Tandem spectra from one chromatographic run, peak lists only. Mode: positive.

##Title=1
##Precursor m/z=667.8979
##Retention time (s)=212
#;m/z;Relative intensity (%)
1;87.0471;16
2;89.0567;30
3;90.0670;9
4;121.0658;9
5;133.0864;42
6;168.0704;8
7;195.0957;12
8;199.0937;8
9;207.0557;12
10;243.1566;19
11;284.1031;8
12;305.1666;8
13;309.1994;10
14;321.1799;11
15;341.2354;9
16;350.1160;9
17;351.2153;20
18;402.6662;9
19;403.1411;12
20;493.2121;14
21;495.1757;9
22;497.2730;10
23;507.2813;11
24;622.0283;10
25;656.9082;16
26;657.3824;17
27;657.9075;10
28;659.3865;13
29;659.8841;22
30;660.3820;11
31;660.8785;19
32;665.3405;11
33;665.4223;39
34;665.9171;21
35;667.8980;100
$$$$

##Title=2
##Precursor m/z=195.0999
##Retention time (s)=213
#;m/z;Relative intensity (%)
1;112.0061;7
2;113.0359;6
3;116.0393;10
4;133.0035;6
5;133.0825;8
6;135.1164;4
7;136.0488;4
8;137.8671;4
9;148.1189;7
10;150.0546;7
11;155.0018;6
12;160.0552;6
13;165.0681;6
14;169.0187;6
15;169.1228;6
16;179.0858;4
17;195.1015;100
$$$$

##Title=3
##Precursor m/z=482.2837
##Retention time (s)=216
#;m/z;Relative intensity (%)
1;89.0589;100
2;90.0646;19
3;102.0662;21
4;103.0752;17
5;124.0782;14
6;125.0938;14
7;133.0871;94
8;144.0778;25
9;166.0885;23
10;173.0944;35
11;174.0810;23
12;177.1117;53
13;188.0997;17
14;195.1068;19
15;210.1124;14
16;227.1064;12
17;232.1267;17
18;233.7838;14
19;247.1082;11
20;261.1491;12
21;269.1724;11
22;298.1689;18
23;299.1184;11
24;300.0865;12
25;307.1530;11
26;312.1553;13
27;349.1753;15
28;380.1563;14
29;393.2122;19
30;397.2328;14
31;423.2214;17
32;427.2252;12
33;447.2406;14
34;479.2529;63
$$$$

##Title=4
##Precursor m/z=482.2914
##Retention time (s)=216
#;m/z;Relative intensity (%)
1;89.0583;87
2;90.0637;9
3;102.0699;11
4;124.0780;21
5;133.0857;100
6;134.0901;8
7;139.0300;10
8;144.0755;18
9;146.0935;27
10;155.0747;8
11;155.1008;12
12;165.1247;9
13;166.0898;20
14;173.0940;10
15;175.0919;13
16;175.1227;8
17;177.1125;46
18;183.1031;14
19;195.1131;16
20;199.1280;25
21;207.7893;8
22;210.1158;11
23;221.1417;9
24;231.1404;8
25;239.1350;8
26;265.1760;8
27;267.1555;14
28;276.1508;11
29;296.1915;8
30;349.1812;9
31;423.1979;11
32;435.2190;9
33;464.9330;9
34;479.1975;8
35;479.2625;18
36;480.2522;14
$$$$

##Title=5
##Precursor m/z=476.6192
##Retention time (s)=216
#;m/z;Relative intensity (%)
1;79.0558;6
2;80.0529;31
3;89.0585;62
4;90.0634;8
5;102.0681;41
6;103.0352;6
7;124.0812;15
8;131.0687;7
9;133.0860;100
10;139.0593;7
11;142.0886;6
12;144.0795;5
13;146.0952;36
14;155.0995;44
15;164.1098;9
16;168.1078;14
17;175.0995;7
18;177.1132;57
19;185.7801;6
20;199.1236;12
21;210.1148;7
22;215.1376;6
23;221.1393;17
24;231.1211;5
25;232.0600;6
26;255.1421;6
27;263.1093;6
28;265.1663;16
29;300.1361;7
30;317.1043;7
31;333.1567;5
32;335.0842;6
33;353.1761;6
34;390.1794;5
35;443.2617;6
36;459.2791;7
$$$$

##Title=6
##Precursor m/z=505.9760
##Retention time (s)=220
#;m/z;Relative intensity (%)
1;80.0553;9
2;87.0432;11
3;89.0578;72
4;102.0685;11
5;111.0761;8
6;115.0753;5
7;124.0800;34
8;132.0796;4
9;133.0861;82
10;146.0937;11
11;155.0994;55
12;159.0990;5
13;166.0897;10
14;168.1054;8
15;175.0994;6
16;177.1120;100
17;178.1162;7
18;181.0491;6
19;188.1032;7
20;199.1250;29
21;219.1064;5
22;221.1422;21
23;222.0225;5
24;235.7950;9
25;243.1520;11
26;245.1368;5
27;265.1651;5
28;309.1683;5
29;327.2025;5
30;339.2007;5
31;341.1094;6
32;415.2585;5
33;503.2662;14
34;503.2967;13
35;504.2274;6
36;504.2662;6
$$$$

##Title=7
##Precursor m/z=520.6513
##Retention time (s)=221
#;m/z;Relative intensity (%)
1;80.0529;21
2;87.0426;20
3;89.0571;71
4;99.0426;14
5;102.0658;43
6;103.0375;13
7;115.0532;9
8;124.0810;13
9;133.0853;100
10;137.0628;10
11;143.0890;9
12;143.1039;12
13;146.0877;9
14;149.0604;9
15;155.1031;39
16;175.0940;13
17;177.1131;70
18;178.1163;14
19;180.1330;8
20;181.0776;10
21;199.1262;13
22;200.1351;10
23;210.1141;13
24;221.1391;36
25;229.0307;10
26;245.1448;9
27;246.1436;10
28;265.0616;9
29;285.1610;11
30;309.1936;12
31;345.1308;21
32;421.1768;9
33;459.2636;11
34;477.2787;9
35;505.3277;9
36;518.3007;9
$$$$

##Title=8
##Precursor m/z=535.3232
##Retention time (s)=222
#;m/z;Relative intensity (%)
1;86.0632;9
2;87.0425;11
3;89.0583;66
4;102.0663;17
5;111.0748;16
6;124.0795;41
7;131.0691;9
8;133.0850;80
9;134.0905;9
10;139.0517;8
11;143.1055;9
12;144.0790;12
13;146.0951;43
14;155.0984;35
15;166.0892;9
16;168.0711;10
17;168.1088;26
18;175.0981;8
19;177.1143;100
20;199.1298;13
21;209.0822;8
22;210.1173;17
23;217.0911;9
24;221.1385;39
25;232.1300;8
26;239.1297;9
27;243.1512;23
28;251.1580;14
29;265.1686;8
30;309.2084;10
31;335.1848;12
32;345.1605;9
33;416.7221;8
34;533.1436;10
35;533.2715;27
36;533.3187;21
$$$$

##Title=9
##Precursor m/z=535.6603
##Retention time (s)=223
#;m/z;Relative intensity (%)
1;87.0429;34
2;89.0581;71
3;117.0612;19
4;124.0791;47
5;133.0854;100
6;134.0890;31
7;143.1353;19
8;146.0972;25
9;155.1022;40
10;163.0750;19
11;166.0921;33
12;167.0726;21
13;177.1102;54
14;181.0624;19
15;191.1074;28
16;199.1277;78
17;221.1388;26
18;236.7880;29
19;243.1689;22
20;319.1418;25
21;325.2098;19
22;330.1631;20
23;351.1913;24
24;361.1008;19
25;388.1396;21
26;391.0891;22
27;397.1757;20
28;438.1960;19
29;473.2528;22
30;515.2401;26
31;517.3062;20
32;519.2526;39
33;519.2955;21
34;533.1894;38
35;533.2719;74
36;533.3141;62
$$$$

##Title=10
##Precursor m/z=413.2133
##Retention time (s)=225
#;m/z;Relative intensity (%)
1;94.0658;5
2;103.0369;6
3;125.1003;5
4;135.0786;10
5;143.1092;7
6;149.1346;5
7;153.0916;7
8;154.1244;5
9;166.0753;5
10;167.0585;5
11;191.1053;6
12;193.1560;6
13;200.0788;6
14;203.1261;9
15;207.1082;7
16;209.1149;9
17;211.0947;7
18;238.0718;6
19;245.1598;6
20;246.1424;7
21;279.1046;6
22;281.0084;6
23;298.0994;6
24;299.1737;6
25;320.1062;9
26;367.1065;7
27;370.1239;5
28;375.2572;6
29;377.2293;14
30;393.2759;8
31;395.2642;5
32;395.3078;7
33;396.2675;5
34;399.2354;7
35;411.1560;10
36;413.2185;100
$$$$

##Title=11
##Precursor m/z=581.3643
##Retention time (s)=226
#;m/z;Relative intensity (%)
1;80.0507;13
2;87.0439;18
3;89.0106;9
4;89.0575;59
5;90.0707;9
6;102.0666;37
7;124.0799;58
8;133.0854;100
9;134.0870;24
10;146.0952;23
11;155.1002;54
12;167.0735;10
13;177.1115;76
14;184.0737;14
15;190.1232;17
16;195.0804;9
17;199.1272;12
18;219.1266;10
19;221.1383;54
20;222.1407;9
21;239.1384;8
22;243.1494;11
23;249.1448;14
24;262.8832;10
25;280.0810;10
26;287.1823;9
27;309.1709;12
28;341.2463;10
29;419.2222;9
30;463.2583;11
31;465.2852;9
32;467.2627;9
33;578.2666;9
34;578.3214;20
35;579.3448;80
36;581.3624;67
$$$$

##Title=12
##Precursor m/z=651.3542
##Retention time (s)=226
#;m/z;Relative intensity (%)
1;128.0622;10
2;146.0938;18
3;155.1134;9
4;184.0694;17
5;187.0367;13
6;249.1334;8
7;275.1321;10
8;299.1611;14
9;302.1622;10
10;315.1201;8
11;316.1595;8
12;319.1288;9
13;320.1205;9
14;335.1844;18
15;353.0649;10
16;363.1831;12
17;368.2408;10
18;405.7160;9
19;406.6996;9
20;411.1753;11
21;414.4897;13
22;423.1903;12
23;423.2457;11
24;452.2675;8
25;467.7827;12
26;471.3026;9
27;519.1930;11
28;520.5954;13
29;522.2101;8
30;570.3837;11
31;632.4308;11
32;648.3757;12
33;649.3212;13
34;649.3585;26
35;649.4011;12
36;651.3542;100
$$$$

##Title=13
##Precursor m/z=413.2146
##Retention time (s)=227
#;m/z;Relative intensity (%)
1;89.0682;6
2;97.0621;3
3;99.0411;4
4;107.0840;6
5;116.0681;4
6;133.0635;4
7;149.1331;5
8;153.0639;4
9;157.1032;5
10;159.1043;3
11;161.0913;4
12;163.1084;5
13;181.1203;4
14;187.0716;4
15;189.1305;4
16;209.1385;4
17;218.1309;4
18;221.1389;4
19;223.0558;4
20;241.1888;4
21;261.0972;4
22;269.0660;3
23;269.1141;4
24;297.1355;4
25;327.2210;6
26;359.2101;3
27;361.2266;4
28;378.2172;4
29;379.2524;7
30;393.6885;5
31;395.4524;4
32;396.1852;4
33;397.1271;4
34;411.2039;4
35;411.2409;6
36;413.2146;100
$$$$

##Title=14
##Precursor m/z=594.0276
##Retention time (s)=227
#;m/z;Relative intensity (%)
1;87.0423;8
2;88.0555;6
3;89.0581;32
4;102.0663;40
5;111.0731;10
6;124.0816;24
7;133.0854;100
8;134.0883;7
9;137.0583;7
10;146.0940;25
11;155.0981;24
12;161.1212;9
13;164.1015;12
14;165.0827;12
15;177.1135;99
16;181.0495;7
17;188.1014;8
18;190.1217;7
19;199.1260;36
20;210.1174;8
21;221.1409;20
22;245.1497;8
23;273.8413;7
24;283.1777;6
25;294.6905;7
26;335.1062;9
27;371.2408;7
28;377.1956;7
29;450.2072;7
30;479.2593;10
31;497.4862;7
32;507.2893;8
33;535.3116;7
34;561.8622;8
35;591.3121;26
36;592.3436;13
$$$$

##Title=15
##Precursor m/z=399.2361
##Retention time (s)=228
#;m/z;Relative intensity (%)
1;116.9636;5
2;130.0947;4
3;132.9877;5
4;133.9695;7
5;139.0768;5
6;143.1029;7
7;145.1042;5
8;158.0813;4
9;177.0887;5
10;177.1265;6
11;179.0736;4
12;181.1635;5
13;191.0292;4
14;193.1443;5
15;203.7655;5
16;219.0170;5
17;219.1314;5
18;219.1736;5
19;223.1330;5
20;225.1639;4
21;239.1774;4
22;243.1360;4
23;243.2076;8
24;247.1692;4
25;248.9603;4
26;252.0917;5
27;253.0553;5
28;261.2172;4
29;295.1318;7
30;324.0723;7
31;328.1255;4
32;342.2452;4
33;349.2105;6
34;355.2099;5
35;385.2577;6
36;399.2353;100
$$$$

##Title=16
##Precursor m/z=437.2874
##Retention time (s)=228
#;m/z;Relative intensity (%)
1;81.0680;2
2;87.0434;3
3;89.0580;2
4;97.0224;3
5;142.9986;2
6;146.0572;2
7;177.1176;3
8;183.1012;3
9;195.1209;4
10;199.1168;3
11;207.1412;2
12;209.0819;4
13;209.1588;3
14;213.1012;2
15;223.1391;2
16;229.1097;2
17;237.1517;3
18;243.1058;2
19;264.1317;2
20;267.1171;2
21;273.1082;2
22;275.1547;5
23;278.0859;2
24;297.2145;2
25;307.1620;4
26;319.1462;2
27;335.1929;3
28;377.2167;3
29;379.1778;2
30;417.2465;6
31;418.2437;3
32;419.2649;4
33;434.2735;2
34;435.2376;28
35;435.2678;23
36;437.2843;100
$$$$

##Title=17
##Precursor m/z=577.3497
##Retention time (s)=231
#;m/z;Relative intensity (%)
1;85.0618;39
2;89.0595;62
3;111.0786;38
4;129.0893;60
5;133.0847;100
6;139.0399;61
7;147.1054;40
8;179.1107;46
9;188.1063;65
10;209.0815;38
11;218.0967;37
12;237.1244;37
13;239.1484;39
14;241.0541;38
15;246.1414;48
16;287.0565;37
17;293.2097;40
18;295.1390;37
19;296.1158;39
20;319.1689;45
21;346.7319;46
22;349.1146;40
23;349.2191;48
24;358.0755;50
25;366.2491;39
26;367.2414;38
27;371.1455;46
28;374.2646;37
29;377.2171;41
30;381.1660;56
31;402.1190;41
32;539.3087;55
33;556.2061;40
34;574.3196;54
35;575.2629;56
36;575.3195;91
$$$$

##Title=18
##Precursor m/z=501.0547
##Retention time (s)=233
#;m/z;Relative intensity (%)
1;80.0538;16
2;87.0414;25
3;89.0572;47
4;102.0678;13
5;109.0696;12
6;121.0618;12
7;124.0806;32
8;131.0648;15
9;133.0851;100
10;146.0987;25
11;155.1005;16
12;168.1050;12
13;177.1094;18
14;180.0890;12
15;184.0391;11
16;193.1560;12
17;197.1338;13
18;200.1626;11
19;201.1675;13
20;207.1390;17
21;243.1492;13
22;261.1400;10
23;263.1408;10
24;293.0782;10
25;309.2293;10
26;336.1671;11
27;337.0540;11
28;339.1975;12
29;341.1356;12
30;351.2095;11
31;376.1627;10
32;398.0660;10
33;441.2059;17
34;464.2871;11
35;498.2013;13
36;499.2551;15
$$$$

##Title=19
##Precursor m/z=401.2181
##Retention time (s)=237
#;m/z;Relative intensity (%)
1;113.9625;5
2;120.0775;5
3;125.1001;7
4;150.0746;6
5;157.0869;17
6;165.0860;8
7;168.0754;5
8;175.1155;9
9;177.1086;11
10;197.0829;5
11;199.0932;7
12;201.0872;9
13;213.1183;5
14;227.1084;5
15;231.9069;6
16;235.0972;5
17;239.0356;6
18;247.0822;6
19;259.0651;5
20;273.0884;10
21;275.2006;5
22;289.1412;5
23;291.1831;7
24;292.1240;5
25;293.2214;8
26;331.1734;6
27;339.1039;5
28;356.9939;6
29;363.2392;8
30;367.0007;9
31;368.2189;6
32;383.2082;7
33;385.2324;6
34;385.2564;8
35;399.1972;17
36;401.2149;100
$$$$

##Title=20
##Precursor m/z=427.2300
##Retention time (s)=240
#;m/z;Relative intensity (%)
1;99.0421;5
2;124.9999;4
3;125.0965;7
4;127.0748;7
5;128.9630;3
6;133.0995;4
7;143.0975;5
8;177.0876;7
9;178.9613;3
10;181.0479;6
11;195.1355;4
12;197.0687;5
13;201.1458;5
14;211.0952;7
15;213.1498;4
16;239.1232;4
17;246.0947;3
18;250.1437;5
19;251.0348;3
20;259.1631;4
21;272.0959;4
22;273.0806;4
23;284.0720;5
24;287.0732;4
25;301.0799;4
26;306.1350;4
27;351.2173;4
28;367.1504;4
29;385.1676;17
30;387.1672;7
31;390.1310;4
32;390.2029;4
33;407.2768;4
34;408.1357;4
35;425.2498;26
36;427.2314;100
$$$$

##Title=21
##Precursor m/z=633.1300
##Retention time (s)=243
#;m/z;Relative intensity (%)
1;87.0336;10
2;89.0577;55
3;124.0851;17
4;131.0724;12
5;133.0855;100
6;144.0753;16
7;146.0927;11
8;155.1060;16
9;157.0806;9
10;169.1129;9
11;176.1177;10
12;177.1130;63
13;190.1192;17
14;192.1270;9
15;195.1098;10
16;199.1236;35
17;210.1271;11
18;219.1393;10
19;221.1408;25
20;222.1199;11
21;237.1465;10
22;241.1426;10
23;243.1548;18
24;265.1410;11
25;265.1665;20
26;337.1938;14
27;347.1573;11
28;353.2163;20
29;395.2127;10
30;438.2450;11
31;472.2693;11
32;479.1082;9
33;514.3260;13
34;630.2485;10
35;631.3182;14
36;631.4014;10
$$$$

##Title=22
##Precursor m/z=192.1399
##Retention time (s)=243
#;m/z;Relative intensity (%)
1;100.0752;5
2;109.1020;8
3;119.0503;28
4;135.0457;7
5;162.9595;7
6;173.0768;9
7;192.1387;100
$$$$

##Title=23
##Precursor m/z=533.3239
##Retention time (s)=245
#;m/z;Relative intensity (%)
1;87.0410;34
2;89.0594;61
3;102.0672;100
4;115.0760;37
5;123.0821;36
6;124.0812;64
7;133.0854;85
8;141.0901;45
9;146.0949;41
10;164.0729;30
11;166.0894;30
12;168.1080;37
13;175.0829;29
14;177.1109;99
15;191.0687;29
16;203.1017;37
17;207.0538;30
18;221.1259;35
19;225.0001;33
20;228.0613;35
21;240.0717;33
22;243.1464;35
23;254.1143;35
24;298.1664;33
25;299.2169;30
26;303.1604;34
27;309.1696;46
28;331.1546;44
29;371.0083;35
30;379.2062;50
31;392.2538;37
32;487.1119;32
33;505.3228;30
34;517.3019;40
35;531.2628;46
36;531.3130;80
$$$$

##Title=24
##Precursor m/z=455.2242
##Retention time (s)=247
#;m/z;Relative intensity (%)
1;86.0955;3
2;101.0616;4
3;102.9409;3
4;111.0784;3
5;121.0997;3
6;143.1080;4
7;152.0556;4
8;164.0796;4
9;166.0842;4
10;167.1109;3
11;173.1042;6
12;175.1179;4
13;184.1381;4
14;187.1185;4
15;191.1261;3
16;194.0282;3
17;197.1158;3
18;205.1350;3
19;211.0936;6
20;238.1089;3
21;239.1250;4
22;250.1768;4
23;266.1680;3
24;267.1190;8
25;292.2287;3
26;350.1722;3
27;353.0302;3
28;367.1829;3
29;397.4795;3
30;413.1387;3
31;452.2596;6
32;452.3195;4
33;453.1941;6
34;453.2545;7
35;453.2881;4
36;455.2242;100
$$$$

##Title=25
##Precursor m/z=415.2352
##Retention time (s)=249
#;m/z;Relative intensity (%)
1;77.0362;40
2;97.0986;92
3;113.0593;43
4;119.0505;52
5;125.0959;57
6;127.0680;42
7;135.1157;83
8;139.1095;46
9;149.0994;66
10;151.0442;43
11;151.1101;42
12;171.0982;83
13;189.0933;57
14;215.1353;42
15;217.1344;71
16;221.1543;77
17;227.1327;100
18;233.1302;57
19;243.1456;58
20;246.1521;42
21;249.1850;40
22;251.0791;40
23;253.0745;52
24;266.0472;55
25;279.2046;48
26;290.1692;43
27;291.0635;52
28;297.2040;43
29;325.2511;45
30;328.1655;57
31;328.6945;46
32;365.1272;43
33;367.9200;49
34;397.2224;57
35;413.2197;95
36;413.3571;49
$$$$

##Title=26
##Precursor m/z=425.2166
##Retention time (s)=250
#;m/z;Relative intensity (%)
1;101.0601;8
2;105.0750;11
3;115.0745;12
4;125.0956;7
5;131.0127;7
6;132.0798;7
7;144.8417;10
8;151.1022;9
9;165.0884;8
10;165.1295;10
11;166.0915;7
12;176.0028;8
13;177.1133;7
14;183.0679;11
15;183.1146;14
16;189.0919;8
17;206.1351;7
18;223.0176;7
19;255.1438;11
20;260.0826;11
21;267.1172;8
22;269.1806;7
23;287.0192;11
24;292.0582;7
25;308.2127;7
26;331.2160;11
27;365.1830;7
28;386.6567;8
29;389.2735;11
30;393.2242;7
31;407.2721;24
32;408.1716;8
33;409.2649;8
34;422.1780;8
35;423.2369;26
36;425.2190;100
$$$$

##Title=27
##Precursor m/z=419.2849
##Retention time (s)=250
#;m/z;Relative intensity (%)
1;83.0840;49
2;97.0633;31
3;99.0769;64
4;105.0670;32
5;107.0848;50
6;108.0877;33
7;109.1020;49
8;111.0388;37
9;135.0766;31
10;155.1056;37
11;167.0744;41
12;173.1194;41
13;181.0477;45
14;195.1380;64
15;217.1204;36
16;227.1367;33
17;231.1193;32
18;233.1692;35
19;234.0976;36
20;245.1383;74
21;249.1546;33
22;255.1007;33
23;261.0967;49
24;274.1165;35
25;297.0988;35
26;302.1813;40
27;324.1830;36
28;329.2553;38
29;374.0841;42
30;376.0891;38
31;377.0354;41
32;385.1372;46
33;401.2347;50
34;416.6999;44
35;417.2267;92
36;417.2586;100
$$$$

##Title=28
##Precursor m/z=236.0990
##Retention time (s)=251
#;m/z;Relative intensity (%)
1;83.0815;6
2;95.0811;8
3;97.0986;17
4;109.0660;6
5;117.0659;5
6;123.0785;8
7;125.0993;6
8;132.0957;9
9;133.0988;8
10;136.0448;9
11;153.0220;12
12;156.0848;11
13;164.0681;6
14;167.0415;6
15;169.0078;5
16;170.9368;5
17;171.0349;6
18;171.1021;5
19;172.0339;5
20;177.1481;7
21;185.0855;6
22;189.1223;6
23;191.1842;6
24;195.9079;6
25;199.0640;9
26;201.0419;5
27;203.0478;8
28;204.0706;13
29;209.0264;11
30;217.1264;5
31;218.0825;7
32;219.1575;11
33;227.0166;6
34;227.0587;13
35;228.0607;6
36;236.0988;100
$$$$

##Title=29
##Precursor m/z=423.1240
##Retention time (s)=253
#;m/z;Relative intensity (%)
1;86.0686;19
2;109.1030;13
3;123.0883;21
4;128.0799;13
5;133.0855;14
6;139.1114;63
7;143.0648;17
8;148.9720;15
9;183.0015;16
10;193.1420;17
11;195.1104;14
12;211.0925;24
13;222.1134;16
14;227.1302;35
15;227.1578;15
16;235.1274;29
17;235.1699;24
18;236.1358;14
19;245.1356;16
20;270.1247;14
21;279.1499;15
22;285.0208;85
23;287.0216;15
24;291.1612;19
25;319.1711;15
26;351.1986;18
27;365.2523;15
28;384.2526;22
29;385.2101;23
30;386.2360;24
31;394.1488;14
32;401.1801;36
33;405.2356;18
34;417.0949;15
35;421.2543;100
36;423.1282;53
$$$$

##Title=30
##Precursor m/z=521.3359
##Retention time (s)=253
#;m/z;Relative intensity (%)
1;83.0826;18
2;89.0542;10
3;101.0596;12
4;121.0647;9
5;123.1149;10
6;133.0861;17
7;139.1168;17
8;143.1106;25
9;145.0984;10
10;147.0370;10
11;147.1038;16
12;165.1261;13
13;171.0955;9
14;173.1381;9
15;189.1327;9
16;198.1357;9
17;221.1402;11
18;225.1145;11
19;243.1551;9
20;245.1524;10
21;250.1538;10
22;271.1778;14
23;337.1725;11
24;365.0998;12
25;366.0891;10
26;432.6825;11
27;464.2949;10
28;465.2900;15
29;484.3371;10
30;487.3612;17
31;501.2391;12
32;501.2969;12
33;518.2874;20
34;518.3198;17
35;519.2932;88
36;519.3297;100
$$$$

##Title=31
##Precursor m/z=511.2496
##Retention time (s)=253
#;m/z;Relative intensity (%)
1;123.0800;11
2;125.1008;13
3;133.0865;7
4;138.0807;7
5;139.1147;8
6;143.1092;10
7;148.0542;8
8;160.0810;8
9;178.0928;10
10;210.1173;7
11;213.1135;7
12;217.1370;7
13;227.1312;8
14;235.0948;10
15;265.1441;8
16;283.0621;11
17;284.1523;7
18;286.0771;7
19;301.1364;8
20;305.1826;8
21;306.1225;7
22;385.2241;8
23;399.2434;8
24;404.2389;8
25;443.2658;10
26;470.2085;8
27;472.1885;9
28;479.2847;12
29;485.7726;7
30;491.3089;9
31;495.3455;10
32;508.2513;10
33;509.1836;9
34;509.3099;27
35;509.3652;8
36;511.2499;100
$$$$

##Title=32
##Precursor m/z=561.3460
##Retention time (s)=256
#;m/z;Relative intensity (%)
1;89.0596;27
2;97.0612;26
3;111.0791;24
4;133.0858;29
5;143.1079;23
6;159.1138;24
7;177.1149;23
8;177.1797;24
9;191.1002;34
10;204.7738;23
11;211.1637;22
12;215.1104;21
13;227.1400;24
14;245.0583;21
15;257.1619;21
16;263.1306;23
17;283.0804;23
18;291.8251;23
19;305.0470;21
20;307.1919;27
21;315.1722;21
22;322.1980;26
23;334.1216;26
24;341.1814;31
25;347.1609;23
26;385.1983;36
27;389.2272;23
28;402.1333;31
29;406.1868;23
30;448.2642;26
31;458.0516;21
32;506.3520;22
33;541.3534;24
34;558.2413;27
35;559.3182;100
36;559.6865;22
$$$$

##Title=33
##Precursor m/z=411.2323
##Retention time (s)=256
#;m/z;Relative intensity (%)
1;81.0665;6
2;101.0579;6
3;111.1149;7
4;117.0900;4
5;127.0779;5
6;146.9457;5
7;155.1061;16
8;157.0833;4
9;173.0989;5
10;185.0574;5
11;202.1127;4
12;209.1535;5
13;217.1559;4
14;228.1308;4
15;230.0762;4
16;237.1104;4
17;245.0141;4
18;249.2009;5
19;253.1518;6
20;259.0327;5
21;266.1416;5
22;267.1007;5
23;267.1796;6
24;273.1611;4
25;282.0998;5
26;289.1090;6
27;327.7856;6
28;375.2529;5
29;379.2491;6
30;393.2634;5
31;397.9723;6
32;400.7051;6
33;409.1472;5
34;409.1985;16
35;409.2522;29
36;411.2352;100
$$$$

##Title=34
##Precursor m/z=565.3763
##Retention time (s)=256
#;m/z;Relative intensity (%)
1;113.9618;6
2;117.0897;13
3;125.1100;5
4;133.0880;5
5;133.1068;8
6;160.0790;5
7;163.1135;8
8;167.1069;5
9;177.1082;10
10;183.0552;7
11;209.1481;9
12;222.9701;5
13;231.1508;7
14;249.0580;9
15;261.0907;7
16;267.1170;7
17;279.1641;12
18;283.1966;6
19;305.1424;7
20;347.1625;7
21;349.2395;6
22;358.9965;7
23;364.2173;10
24;388.0715;7
25;449.2720;9
26;469.1924;7
27;473.2187;6
28;485.5358;6
29;502.2449;6
30;527.2849;11
31;550.2225;6
32;562.3193;11
33;562.8367;6
34;563.2287;8
35;563.3535;100
36;565.3731;85
$$$$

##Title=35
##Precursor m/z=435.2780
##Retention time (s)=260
#;m/z;Relative intensity (%)
1;102.0678;7
2;105.0679;7
3;121.1035;6
4;127.1036;7
5;128.0646;8
6;149.1242;7
7;163.1350;7
8;177.1127;9
9;191.1065;7
10;194.9382;8
11;195.1008;10
12;213.0261;7
13;229.1214;7
14;235.0866;6
15;250.1616;7
16;255.1783;12
17;255.2398;12
18;260.1117;6
19;277.1826;8
20;282.1811;7
21;317.2165;14
22;318.2266;7
23;327.7034;7
24;335.2933;7
25;349.2136;7
26;359.2193;9
27;382.1160;7
28;387.1354;6
29;392.0824;6
30;393.2333;9
31;417.2603;22
32;417.3120;7
33;432.2680;7
34;433.1854;8
35;433.2587;100
36;433.7578;7
$$$$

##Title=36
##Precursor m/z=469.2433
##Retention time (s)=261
#;m/z;Relative intensity (%)
1;81.0611;9
2;97.1018;9
3;99.0447;14
4;155.1039;9
5;173.1249;7
6;181.0860;7
7;187.1131;7
8;191.1049;7
9;191.1456;10
10;206.0999;8
11;209.1233;8
12;216.7912;7
13;226.1189;7
14;227.1210;7
15;239.1281;8
16;255.2139;8
17;264.1226;8
18;265.1458;7
19;273.1122;9
20;283.1273;8
21;309.0931;9
22;313.1619;8
23;335.1985;7
24;339.1459;8
25;350.1063;10
26;350.2010;9
27;362.2164;10
28;367.1751;9
29;378.2249;8
30;383.0865;8
31;399.0967;8
32;403.2526;9
33;435.2580;8
34;467.2557;22
35;467.2962;11
36;469.2384;100
$$$$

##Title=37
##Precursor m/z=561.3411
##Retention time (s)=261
#;m/z;Relative intensity (%)
1;101.0591;9
2;102.0675;11
3;110.1035;7
4;133.0847;11
5;143.0857;6
6;166.0965;7
7;169.0536;7
8;173.0921;7
9;177.0537;7
10;182.0986;9
11;191.1249;6
12;209.1566;14
13;227.1712;7
14;251.0999;7
15;257.1245;11
16;283.1481;8
17;291.1887;8
18;311.6759;8
19;354.1759;8
20;359.2249;7
21;376.8802;8
22;377.1003;9
23;393.2287;8
24;399.9354;8
25;425.1355;7
26;459.3069;12
27;505.3330;11
28;523.3797;7
29;525.3717;7
30;541.3381;9
31;541.3754;8
32;555.7133;8
33;558.3190;7
34;559.2211;11
35;559.3177;22
36;561.3348;100
$$$$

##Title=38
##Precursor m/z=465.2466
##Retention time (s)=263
#;m/z;Relative intensity (%)
1;83.0825;6
2;87.0433;6
3;116.0841;9
4;129.0534;8
5;131.0962;7
6;135.0727;7
7;148.0902;8
8;157.0971;16
9;158.1108;7
10;170.0934;8
11;174.1221;8
12;181.0838;7
13;185.0843;8
14;189.1167;7
15;192.1419;7
16;217.1412;7
17;221.0883;8
18;227.1842;7
19;242.0831;10
20;243.1391;11
21;249.1023;10
22;257.1533;7
23;265.1407;7
24;293.1754;7
25;305.1416;11
26;313.1881;9
27;323.1837;10
28;385.1965;7
29;446.2982;8
30;455.7151;7
31;462.2481;10
32;463.2222;11
33;463.2659;39
34;463.3053;11
35;463.3996;7
36;465.2527;100
$$$$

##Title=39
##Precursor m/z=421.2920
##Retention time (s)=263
#;m/z;Relative intensity (%)
1;95.0860;6
2;111.0817;5
3;127.0737;7
4;141.0984;5
5;143.0967;7
6;167.0689;7
7;167.1444;6
8;176.0788;6
9;187.0585;5
10;201.1127;6
11;213.1126;9
12;214.0416;6
13;225.1332;6
14;243.1817;7
15;244.1537;11
16;246.0076;8
17;247.1006;6
18;263.2058;6
19;279.0421;9
20;280.1130;8
21;321.1671;6
22;330.2018;6
23;354.6872;6
24;358.1279;6
25;361.2374;6
26;385.2857;6
27;401.1191;6
28;401.2250;9
29;402.2142;7
30;403.2560;9
31;403.2743;13
32;404.2873;7
33;419.1643;7
34;419.2408;53
35;419.2818;27
36;421.2919;100
$$$$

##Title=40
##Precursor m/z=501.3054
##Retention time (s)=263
#;m/z;Relative intensity (%)
1;99.0442;8
2;105.0685;8
3;123.1172;8
4;129.0941;8
5;133.0827;10
6;135.0823;11
7;143.0884;9
8;156.0177;9
9;163.1103;9
10;177.1145;10
11;183.1017;14
12;184.1188;9
13;189.1047;9
14;192.1429;8
15;195.1129;11
16;199.1171;8
17;206.7960;9
18;235.1349;8
19;235.1574;11
20;255.2197;9
21;335.0843;8
22;343.2248;10
23;353.0172;9
24;391.1704;11
25;403.2134;9
26;416.2690;9
27;445.2878;8
28;455.0313;11
29;455.6818;9
30;465.3090;8
31;469.2394;11
32;483.1732;10
33;485.3239;14
34;498.2781;9
35;499.2991;14
36;501.2989;100
$$$$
